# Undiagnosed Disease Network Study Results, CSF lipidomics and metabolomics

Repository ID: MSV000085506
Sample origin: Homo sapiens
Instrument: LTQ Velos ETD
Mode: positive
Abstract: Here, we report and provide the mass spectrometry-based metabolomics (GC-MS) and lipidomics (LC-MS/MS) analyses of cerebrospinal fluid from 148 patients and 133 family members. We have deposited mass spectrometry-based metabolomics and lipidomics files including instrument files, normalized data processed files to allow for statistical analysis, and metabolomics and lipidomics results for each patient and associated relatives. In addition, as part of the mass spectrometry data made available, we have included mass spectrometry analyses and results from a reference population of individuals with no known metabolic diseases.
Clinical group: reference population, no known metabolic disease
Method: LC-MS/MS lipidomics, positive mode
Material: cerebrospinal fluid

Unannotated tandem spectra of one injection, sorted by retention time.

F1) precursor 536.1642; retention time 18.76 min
peak_mz	Intensity
147.066	20
149.045	33
221.084	13
223.064	8
281.051	100
299.062	40
326.966	13
341.017	16
344.976	10
415.037	42

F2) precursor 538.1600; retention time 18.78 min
peak_mz	Intensity
281.041	10
282.071	5
283.100	11
505.091	37
521.057	100

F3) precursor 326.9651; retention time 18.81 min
peak_mz	Intensity
87.048	28
89.096	31
133.069	100
135.172	27
177.128	43
250.955	29
253.311	53
267.170	40
283.082	60
309.309	75

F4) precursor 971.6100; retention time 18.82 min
peak_mz	Intensity
245.094	10
246.096	5
311.257	18
312.261	14
401.208	19
402.212	15
403.213	5
611.406	43
612.410	100
613.414	61

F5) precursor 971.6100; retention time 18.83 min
peak_mz	Intensity
611.429	23
612.397	48
613.402	13
911.765	16
912.632	100
913.558	32

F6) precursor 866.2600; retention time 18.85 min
peak_mz	Intensity
355.075	38
356.032	24
357.074	31
431.143	11
447.148	11
505.072	16
579.070	13
816.231	19
817.177	100
831.144	27

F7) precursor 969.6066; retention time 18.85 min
peak_mz	Intensity
245.094	10
281.247	5
311.258	19
401.209	20
611.407	100
612.411	17

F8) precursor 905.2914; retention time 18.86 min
peak_mz	Intensity
605.414	40
683.068	48
780.564	46
781.750	50
784.400	36
816.927	100
830.757	41
831.658	44
845.797	33
887.812	30

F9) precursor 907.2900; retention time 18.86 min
peak_mz	Intensity
504.389	48
505.493	49
526.474	41
620.472	41
624.444	64
625.501	54
831.525	45
846.659	100
847.671	81
851.472	80

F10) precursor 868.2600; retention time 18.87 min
peak_mz	Intensity
147.064	33
237.080	56
239.076	35
281.053	33
343.017	41
355.070	58
356.066	57
357.067	100
358.068	49
736.627	30

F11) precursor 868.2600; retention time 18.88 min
peak_mz	Intensity
355.091	19
356.112	19
357.028	36
358.147	15
359.064	10
431.133	10
447.195	12
818.109	17
819.200	100
833.282	22

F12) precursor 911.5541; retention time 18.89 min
peak_mz	Intensity
189.031	9
241.063	4
245.094	29
281.247	9
311.258	34
401.208	41
611.406	100

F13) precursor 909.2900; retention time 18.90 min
peak_mz	Intensity
526.473	19
626.326	21
627.188	62
759.451	26
780.686	74
781.566	100
849.618	27
851.546	20
865.544	23
891.704	90

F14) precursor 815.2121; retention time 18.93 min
peak_mz	Intensity
101.907	49
263.273	45
281.317	50
401.309	44
431.523	56
437.256	46
502.329	57
564.085	57
584.772	48
796.564	100

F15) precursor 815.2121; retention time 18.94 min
peak_mz	Intensity
552.683	16
631.568	42
687.201	9
748.459	10
755.399	100
756.527	40
780.583	49
795.667	7
796.716	53
797.608	67

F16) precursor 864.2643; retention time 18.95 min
peak_mz	Intensity
225.043	9
237.079	59
266.999	20
281.050	36
285.009	15
299.062	17
341.017	49
355.070	100
359.029	13
429.090	9

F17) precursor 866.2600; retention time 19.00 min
peak_mz	Intensity
355.068	38
356.092	20
357.082	30
431.184	14
447.123	14
505.245	11
780.760	12
816.220	24
817.211	100
831.110	25

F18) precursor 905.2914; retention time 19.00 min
peak_mz	Intensity
504.443	39
609.274	32
683.111	36
780.778	38
787.706	31
817.027	100
846.709	36
849.359	32
863.098	29
887.813	34

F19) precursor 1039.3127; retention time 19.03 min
peak_mz	Intensity
727.628	66
780.570	37
806.688	54
839.535	33
922.448	26
955.570	60
979.375	70
982.322	100
998.054	35
1021.956	63

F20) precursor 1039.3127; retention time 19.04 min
peak_mz	Intensity
738.597	73
807.722	64
920.333	50
922.561	48
923.645	69
953.500	70
978.489	100
980.724	91
995.992	47
1003.761	93

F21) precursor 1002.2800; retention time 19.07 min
peak_mz	Intensity
149.045	30
281.050	57
283.048	38
285.008	36
341.017	35
343.015	65
355.069	74
356.070	62
357.066	100
358.069	33

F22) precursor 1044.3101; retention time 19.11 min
peak_mz	Intensity
959.559	8
986.949	5
992.590	15
993.227	100
1009.246	20

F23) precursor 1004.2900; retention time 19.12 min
peak_mz	Intensity
357.169	19
373.070	13
431.084	30
432.097	18
433.150	23
505.243	18
506.195	26
507.135	17
968.628	31
969.269	100

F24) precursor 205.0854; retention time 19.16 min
peak_mz	Intensity
158.977	66
205.088	100

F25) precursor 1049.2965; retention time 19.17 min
peak_mz	Intensity
961.326	17
965.492	15
989.728	16
990.610	39
992.558	83
993.562	20
999.210	100
1000.721	17
1006.648	19
1032.123	15

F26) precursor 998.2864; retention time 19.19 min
peak_mz	Intensity
149.045	15
223.064	11
266.999	28
281.051	46
285.009	25
299.061	20
341.017	61
355.070	100
359.029	21
429.088	11

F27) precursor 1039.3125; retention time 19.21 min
peak_mz	Intensity
738.640	46
874.719	62
923.004	52
951.601	76
954.760	50
956.558	39
978.362	89
979.370	100
980.355	73
1020.729	39

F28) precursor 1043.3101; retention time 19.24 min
peak_mz	Intensity
741.405	24
785.457	34
927.085	27
927.707	77
940.346	53
958.214	45
981.016	31
984.614	100
1007.682	44
1027.178	73

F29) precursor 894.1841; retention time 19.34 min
peak_mz	Intensity
147.066	40
149.045	64
221.084	40
281.051	23
400.984	16
460.952	33
534.970	44
594.936	72
608.987	9
668.956	100

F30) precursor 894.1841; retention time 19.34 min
peak_mz	Intensity
757.008	9
845.075	37
859.056	100
861.052	14
877.011	49

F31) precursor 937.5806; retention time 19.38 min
peak_mz	Intensity
369.182	9
557.207	9
579.380	100
580.383	23
613.268	43
614.271	8
669.330	47
670.334	9
823.467	7
879.531	8

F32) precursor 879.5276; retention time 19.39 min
peak_mz	Intensity
181.026	8
313.120	16
369.182	26
391.224	18
557.207	25
579.381	100
580.384	23
613.269	53
614.273	11
669.331	30

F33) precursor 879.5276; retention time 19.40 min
peak_mz	Intensity
579.381	100
613.282	9
669.355	26
823.508	25

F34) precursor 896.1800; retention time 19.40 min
peak_mz	Intensity
759.071	9
847.041	32
861.038	100
863.090	12
878.677	19
879.336	45

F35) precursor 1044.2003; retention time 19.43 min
peak_mz	Intensity
906.104	10
992.993	8
994.048	100
1009.897	45

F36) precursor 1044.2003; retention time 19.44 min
peak_mz	Intensity
904.977	14
993.035	100
1007.831	5
1009.038	38

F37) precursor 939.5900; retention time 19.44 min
peak_mz	Intensity
369.183	12
579.380	53
580.384	100
581.387	58
613.271	22
614.271	41
615.273	25
669.331	16
670.334	36
671.341	31

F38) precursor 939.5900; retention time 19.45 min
peak_mz	Intensity
879.529	12
880.502	100
881.475	52

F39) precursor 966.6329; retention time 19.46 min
peak_mz	Intensity
369.182	7
391.227	8
557.209	8
579.381	100
613.268	34
636.107	6
669.335	36
789.896	13
790.889	14
879.525	7

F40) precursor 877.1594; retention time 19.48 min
peak_mz	Intensity
478.500	10
757.110	11
771.027	100
787.041	83
788.973	13
840.496	23
841.516	9
845.060	35
859.087	52
860.075	9

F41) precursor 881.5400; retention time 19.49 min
peak_mz	Intensity
579.458	41
580.438	100
581.378	70
614.281	8
615.260	5
669.411	8
670.389	22
671.348	20
824.503	20
825.479	30

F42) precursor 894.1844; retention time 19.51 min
peak_mz	Intensity
770.977	24
786.307	6
787.019	38
844.980	16
858.999	33
861.121	6
875.748	4
876.905	100
877.734	6

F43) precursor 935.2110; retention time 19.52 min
peak_mz	Intensity
749.401	19
806.558	100
807.634	74
814.775	24
847.205	45
850.744	25
874.789	29
876.676	23
877.461	26
899.650	22

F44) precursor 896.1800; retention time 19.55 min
peak_mz	Intensity
772.949	29
788.363	10
789.066	26
847.218	6
861.141	11
863.159	4
877.823	12
879.030	100
879.783	5

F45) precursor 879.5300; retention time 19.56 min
peak_mz	Intensity
313.120	5
369.182	10
391.224	7
405.239	4
557.206	12
579.380	100
613.268	43
669.331	41
823.467	4
879.530	6

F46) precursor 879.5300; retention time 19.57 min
peak_mz	Intensity
579.404	100
613.309	9
669.381	26
823.516	27

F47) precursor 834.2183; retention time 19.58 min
peak_mz	Intensity
184.073	76
223.063	27
225.042	10
266.999	23
281.051	48
285.009	22
299.062	18
341.017	31
355.070	100
359.028	12

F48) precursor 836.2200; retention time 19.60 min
peak_mz	Intensity
184.073	99
223.064	38
266.999	32
281.051	60
283.048	24
285.010	29
341.017	28
355.070	100
356.070	46
357.068	67

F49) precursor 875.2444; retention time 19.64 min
peak_mz	Intensity
692.543	7
788.539	14
789.576	100
790.688	59
814.700	11
815.725	9
816.553	29
817.516	25
856.452	7
857.494	13

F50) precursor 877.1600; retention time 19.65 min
peak_mz	Intensity
743.546	10
770.985	26
791.189	7
792.513	23
818.544	100
819.552	70
840.692	11
845.010	6
859.031	14
859.838	12

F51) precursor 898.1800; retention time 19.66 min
peak_mz	Intensity
725.333	8
775.011	24
790.066	9
791.135	28
839.539	14
840.511	36
848.374	15
849.155	19
865.198	12
880.955	100

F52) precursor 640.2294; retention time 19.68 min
peak_mz	Intensity
237.072	100
311.111	14
371.066	14
385.101	5
459.086	4

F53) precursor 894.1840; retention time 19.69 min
peak_mz	Intensity
757.061	15
771.057	13
787.023	16
833.524	6
834.583	5
845.074	55
859.138	8
860.567	5
861.228	22
877.014	100

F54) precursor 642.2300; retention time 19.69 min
peak_mz	Intensity
237.079	100
238.080	31
239.076	43

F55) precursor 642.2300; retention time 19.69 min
peak_mz	Intensity
237.033	100
238.044	41
239.065	54
311.064	10
312.112	7
313.046	12
371.073	10
373.040	12
387.073	7
535.149	6

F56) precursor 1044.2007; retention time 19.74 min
peak_mz	Intensity
669.377	34
744.795	29
745.756	36
906.149	21
922.222	23
925.742	16
938.144	36
994.309	39
1009.622	27
1010.276	100

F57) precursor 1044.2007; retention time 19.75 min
peak_mz	Intensity
669.322	12
744.945	17
904.917	21
928.504	11
937.024	41
959.647	10
986.488	14
993.270	18
1009.071	100
1027.023	14

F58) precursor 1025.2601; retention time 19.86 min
peak_mz	Intensity
908.566	7
909.562	7
939.568	6
940.566	5
966.686	17
967.537	100
988.590	6
989.565	8
1006.781	7
1007.694	6

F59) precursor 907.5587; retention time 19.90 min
peak_mz	Intensity
181.026	13
313.120	23
369.183	33
419.256	24
557.207	31
607.413	100
608.417	27
613.269	56
614.273	13
669.332	28

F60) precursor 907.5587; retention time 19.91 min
peak_mz	Intensity
607.418	100
613.297	10
669.315	28
851.469	29

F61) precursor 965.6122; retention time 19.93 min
peak_mz	Intensity
669.071	17
743.011	31
743.905	15
876.970	49
878.023	18
905.768	17
906.694	15
907.686	100
947.705	25
948.592	12

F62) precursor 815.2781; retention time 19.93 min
peak_mz	Intensity
194.055	20
210.861	22
258.841	19
347.867	22
369.933	20
565.848	21
696.892	24
796.574	100
797.577	81
803.613	21

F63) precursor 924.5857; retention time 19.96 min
peak_mz	Intensity
355.095	49
429.042	100
624.523	27
637.107	36
639.466	27
865.963	26
874.820	25
889.091	39
906.731	27
907.607	46

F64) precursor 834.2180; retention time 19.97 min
peak_mz	Intensity
90.876	9
146.982	80
184.073	100
552.432	10
582.377	10
628.534	29
649.516	12
650.519	82
651.525	20
774.508	16

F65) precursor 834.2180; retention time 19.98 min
peak_mz	Intensity
650.607	12
651.601	4
711.047	8
727.139	10
773.609	9
774.503	95
775.577	24
785.246	6
799.243	4
817.005	100

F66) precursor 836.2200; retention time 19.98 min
peak_mz	Intensity
184.080	5
624.970	4
699.148	7
713.319	13
729.128	10
776.629	6
787.282	11
803.106	6
818.411	27
819.215	100

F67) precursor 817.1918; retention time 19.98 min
peak_mz	Intensity
97.101	11
146.982	100
534.968	14
611.541	34
612.549	14
633.522	94
634.524	59
728.920	17
757.513	100
758.518	65

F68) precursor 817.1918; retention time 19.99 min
peak_mz	Intensity
623.056	15
633.651	4
697.073	15
711.102	54
727.096	27
757.539	100
758.570	51
785.117	18
799.210	16

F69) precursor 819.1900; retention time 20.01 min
peak_mz	Intensity
625.049	14
699.133	26
711.168	8
712.211	14
713.199	100
728.216	9
729.182	57
759.538	34
787.163	48
801.211	35

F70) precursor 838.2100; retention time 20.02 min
peak_mz	Intensity
151.049	17
184.073	100
202.922	17
228.823	16
265.114	16
283.952	18
597.554	17
655.963	18
731.600	16
796.619	17

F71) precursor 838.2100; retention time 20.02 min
peak_mz	Intensity
715.058	8
731.147	12
756.612	24
778.486	7
789.138	11
791.628	7
803.144	8
805.258	13
820.394	43
821.163	100

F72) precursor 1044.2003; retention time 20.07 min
peak_mz	Intensity
756.627	12
905.022	23
937.036	9
979.178	11
985.683	8
993.027	69
1008.409	21
1009.131	100
1025.914	13
1027.025	17

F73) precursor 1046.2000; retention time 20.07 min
peak_mz	Intensity
892.975	11
907.104	21
981.208	14
986.762	6
995.089	79
996.840	10
1009.495	8
1011.010	100
1013.143	8
1029.062	19

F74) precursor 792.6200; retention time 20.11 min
peak_mz	Intensity
104.107	15
184.073	100
237.079	9
262.253	30
264.268	26
478.329	70
479.332	8

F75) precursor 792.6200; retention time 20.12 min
peak_mz	Intensity
184.078	19
262.232	18
478.348	100
612.579	81
630.586	26
651.536	29
663.824	28
734.569	38
756.572	21
774.658	59

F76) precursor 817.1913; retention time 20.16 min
peak_mz	Intensity
146.982	100
478.328	89
479.333	22
551.504	23
552.507	25
573.486	27
574.486	33
697.474	23
698.478	27
757.542	22

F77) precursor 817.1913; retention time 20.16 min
peak_mz	Intensity
478.300	30
479.313	9
560.327	7
674.657	7
688.564	6
711.157	9
756.526	62
757.507	100
758.480	44
759.526	10

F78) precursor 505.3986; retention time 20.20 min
peak_mz	Intensity
110.882	27
124.999	34
159.861	30
206.199	22
238.048	25
239.023	28
352.284	28
446.275	100

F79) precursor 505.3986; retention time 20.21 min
peak_mz	Intensity
283.159	34
445.304	24
446.455	52
447.333	43
470.251	20
486.700	21
487.456	56
488.402	27
489.090	39
496.994	100

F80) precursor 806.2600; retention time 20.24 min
peak_mz	Intensity
237.079	100
238.080	28
239.076	27
311.098	5

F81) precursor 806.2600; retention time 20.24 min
peak_mz	Intensity
237.095	13
238.084	5
239.164	5
756.671	24
757.287	100

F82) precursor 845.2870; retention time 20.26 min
peak_mz	Intensity
478.317	48
504.433	58
505.449	17
506.452	20
562.291	19
760.570	94
784.547	100
785.719	24
786.570	12
797.625	12

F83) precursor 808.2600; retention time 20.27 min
peak_mz	Intensity
237.079	100
238.080	50
239.076	71
240.076	14
241.072	4
311.097	5
313.095	6

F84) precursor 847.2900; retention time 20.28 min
peak_mz	Intensity
184.090	14
478.441	12
505.535	12
549.360	72
577.562	8
760.517	9
761.806	18
762.768	14
787.446	100
817.160	14

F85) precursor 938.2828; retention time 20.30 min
peak_mz	Intensity
237.079	83
238.080	26
266.998	34
281.051	39
285.009	30
341.017	62
342.019	36
355.070	100
356.070	64
359.029	25

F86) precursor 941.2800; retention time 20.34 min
peak_mz	Intensity
355.151	21
356.037	23
357.102	20
429.058	32
430.102	37
431.077	40
432.044	23
891.057	18
892.159	100
906.182	42

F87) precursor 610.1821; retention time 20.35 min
peak_mz	Intensity
147.066	7
149.045	12
221.084	34
266.999	16
281.051	23
285.010	16
299.062	9
355.070	100
400.985	17
415.037	11

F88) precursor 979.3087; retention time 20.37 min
peak_mz	Intensity
441.450	20
679.365	49
741.468	100
782.780	11
891.159	9
919.678	8
921.519	10
923.594	14
933.678	8
961.786	11

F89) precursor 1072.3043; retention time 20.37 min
peak_mz	Intensity
281.009	11
355.171	26
429.146	9
430.078	8
445.225	8
503.072	8
615.364	6
1035.852	7
1037.351	28
1038.317	100

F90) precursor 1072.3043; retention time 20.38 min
peak_mz	Intensity
267.029	18
281.093	18
341.012	11
355.141	46
371.186	11
429.083	22
503.016	17
670.403	11
1035.873	16
1037.141	100

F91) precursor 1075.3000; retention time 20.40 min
peak_mz	Intensity
254.093	8
431.092	10
498.465	23
503.932	9
505.339	7
579.308	12
775.051	10
817.241	17
1040.327	100
1049.853	42

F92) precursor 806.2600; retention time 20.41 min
peak_mz	Intensity
237.079	100
238.079	27
239.075	25
311.097	5

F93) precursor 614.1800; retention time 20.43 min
peak_mz	Intensity
221.084	27
223.081	29
268.996	16
283.048	25
287.006	18
355.070	19
356.070	27
357.067	100
358.067	43
359.065	60

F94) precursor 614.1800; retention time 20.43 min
peak_mz	Intensity
283.088	5
355.047	19
356.054	28
357.038	100
358.045	43
359.040	69
373.063	5
581.159	12
597.101	6

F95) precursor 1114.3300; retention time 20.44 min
peak_mz	Intensity
283.313	12
283.930	28
309.171	19
478.542	26
599.916	24
607.527	19
670.063	17
783.780	17
1025.986	12
1097.395	100

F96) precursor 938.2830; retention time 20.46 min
peak_mz	Intensity
149.045	14
237.079	65
266.998	30
281.051	42
285.009	29
299.060	16
341.017	59
355.069	100
359.029	27
429.088	11

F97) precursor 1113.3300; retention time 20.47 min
peak_mz	Intensity
498.339	48
501.548	31
702.319	55
789.704	60
812.461	52
890.955	52
951.092	33
1053.191	100
1076.011	48
1079.619	35

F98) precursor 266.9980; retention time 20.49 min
peak_mz	Intensity
145.065	26
179.163	80
207.145	46
225.092	49
239.244	38
248.254	35
250.108	55
251.047	100
252.221	58

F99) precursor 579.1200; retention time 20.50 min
peak_mz	Intensity
221.087	73
222.058	20
223.190	39
238.731	20
281.081	54
354.824	62
356.003	38
357.057	100
417.062	54
491.075	42

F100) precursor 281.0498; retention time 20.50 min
peak_mz	Intensity
147.064	17
205.245	17
205.961	22
207.090	100
223.260	16
252.909	6
263.272	41
267.000	21
268.010	7

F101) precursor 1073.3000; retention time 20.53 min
peak_mz	Intensity
282.224	9
355.196	12
356.131	14
429.257	22
809.776	12
905.080	13
930.489	9
1014.450	10
1038.331	100
1054.871	16

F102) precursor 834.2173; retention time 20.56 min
peak_mz	Intensity
146.982	54
341.305	5
342.308	5
628.537	14
649.515	14
650.519	100
651.524	15
774.511	13

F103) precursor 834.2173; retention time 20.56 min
peak_mz	Intensity
650.497	16
651.461	4
773.593	11
774.496	100
775.459	25
817.000	6

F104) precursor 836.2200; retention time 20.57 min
peak_mz	Intensity
184.032	28
652.566	7
713.165	5
729.074	8
775.518	8
776.543	49
777.556	9
801.123	15
817.171	5
819.012	100

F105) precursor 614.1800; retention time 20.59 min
peak_mz	Intensity
283.033	5
355.029	19
356.056	26
357.037	100
358.064	46
359.029	68
373.097	7
581.179	12
597.131	8

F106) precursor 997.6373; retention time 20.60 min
peak_mz	Intensity
245.093	13
309.278	5
339.289	21
401.208	24
639.437	100
640.441	21

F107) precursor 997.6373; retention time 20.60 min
peak_mz	Intensity
639.461	73
938.945	13
939.600	100

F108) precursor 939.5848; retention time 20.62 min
peak_mz	Intensity
189.031	9
241.062	5
245.093	30
309.278	10
339.289	35
401.208	43
639.437	100

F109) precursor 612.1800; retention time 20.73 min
peak_mz	Intensity
149.045	18
221.084	40
223.081	16
281.051	20
283.048	17
285.009	15
355.070	63
356.070	36
357.067	100
402.982	20

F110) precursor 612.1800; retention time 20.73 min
peak_mz	Intensity
221.050	4
281.058	5
283.102	5
355.062	58
356.078	39
357.012	100
371.112	4
373.130	5
579.042	10
595.000	7

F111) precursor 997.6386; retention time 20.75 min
peak_mz	Intensity
245.093	11
309.278	4
339.289	19
401.208	23
639.437	100

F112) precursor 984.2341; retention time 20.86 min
peak_mz	Intensity
146.982	78
149.044	11
221.084	14
502.329	18
603.537	24
625.515	100
626.518	19
749.511	61
808.585	42
871.401	17

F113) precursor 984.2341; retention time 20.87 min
peak_mz	Intensity
787.088	6
808.584	8
845.034	7
866.501	17
867.508	6
868.475	12
876.982	22
926.485	7
933.048	39
949.064	100

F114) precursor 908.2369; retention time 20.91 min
peak_mz	Intensity
223.063	21
225.043	9
266.999	26
281.051	47
285.009	25
299.061	18
341.017	48
355.070	100
359.028	19
429.088	11

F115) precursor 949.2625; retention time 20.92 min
peak_mz	Intensity
808.525	23
809.718	10
832.788	20
833.752	7
845.175	30
888.582	8
890.595	9
891.639	7
931.781	14
933.097	100

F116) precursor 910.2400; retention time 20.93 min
peak_mz	Intensity
281.039	64
340.995	58
354.998	74
371.037	100
372.026	59
373.037	66
429.018	62
431.021	58
445.044	85
447.033	88

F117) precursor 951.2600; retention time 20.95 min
peak_mz	Intensity
651.484	92
808.648	83
831.669	21
847.087	38
866.630	56
891.459	21
892.644	25
893.555	26
933.644	22
935.153	100

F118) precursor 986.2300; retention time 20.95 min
peak_mz	Intensity
773.129	8
789.125	10
847.166	13
863.150	10
878.387	18
879.235	37
935.205	41
950.339	22
951.258	100
968.808	6
